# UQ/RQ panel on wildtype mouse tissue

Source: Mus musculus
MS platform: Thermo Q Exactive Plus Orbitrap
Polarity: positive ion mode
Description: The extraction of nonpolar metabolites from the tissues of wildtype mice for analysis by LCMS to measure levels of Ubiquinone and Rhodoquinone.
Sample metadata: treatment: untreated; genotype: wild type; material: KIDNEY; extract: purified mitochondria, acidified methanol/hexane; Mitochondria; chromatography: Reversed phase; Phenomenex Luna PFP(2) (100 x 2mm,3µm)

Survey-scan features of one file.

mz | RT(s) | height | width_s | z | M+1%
865.609 | 159 | 3.8e4 | 5 | - | -
760.592 | 159 | 3.5e4 | 5 | - | -
836.524 | 160 | 7.0e4 | 10 | 1 | 59
800.555 | 160 | 5.2e4 | 10 | - | -
948.742 | 160 | 3.9e4 | 6 | 1 | 60
620.516 | 160 | 6.5e4 | 3 | - | -
868.502 | 160 | 3.9e4 | 4 | - | -
950.755 | 160 | 3.9e4 | 7 | - | -
815.569 | 160 | 1.4e5 | 12 | - | -
813.550 | 160 | 1.1e5 | 10 | - | -
787.524 | 160 | 7.9e4 | 6 | - | -
927.755 | 160 | 7.4e4 | 33 | 1 | 41
922.722 | 160 | 6.2e4 | 5 | - | -
875.726 | 160 | 4.3e4 | 15 | - | -
826.528 | 160 | 3.6e4 | 2 | - | -
834.614 | 160 | 1.0e5 | 3 | - | -
852.544 | 160 | 9.1e4 | 7 | - | -
845.537 | 160 | 5.0e4 | 6 | - | -
838.549 | 160 | 5.0e4 | 9 | 1 | 52
762.616 | 160 | 9.0e4 | 66 | - | -
857.591 | 160 | 4.0e4 | 5 | - | -
731.598 | 160 | 3.5e4 | 12 | - | -
826.543 | 160 | 3.5e4 | 3 | - | -
806.253 | 160 | 6.4e4 | 3 | - | -
891.523 | 160 | 4.5e4 | 2 | - | -
877.564 | 160 | 4.4e4 | 5 | - | -
864.610 | 161 | 6.7e4 | 7 | - | -
823.617 | 161 | 4.9e4 | 22 | - | -
863.593 | 161 | 4.2e4 | 4 | - | -
878.582 | 161 | 4.0e4 | 4 | - | -
855.565 | 161 | 3.6e4 | 4 | - | -
834.587 | 161 | 9.6e4 | 8 | - | -
806.886 | 161 | 7.1e4 | 1 | - | -
817.731 | 162 | 3.8e4 | 1 | - | -
891.524 | 162 | 3.9e4 | 1 | - | -
927.528 | 162 | 3.9e4 | 15 | - | -
835.539 | 163 | 3.7e4 | 3 | - | -
856.588 | 164 | 5.3e4 | 1 | - | -
869.553 | 165 | 3.5e4 | 3 | - | -
787.512 | 165 | 3.6e4 | 3 | - | -
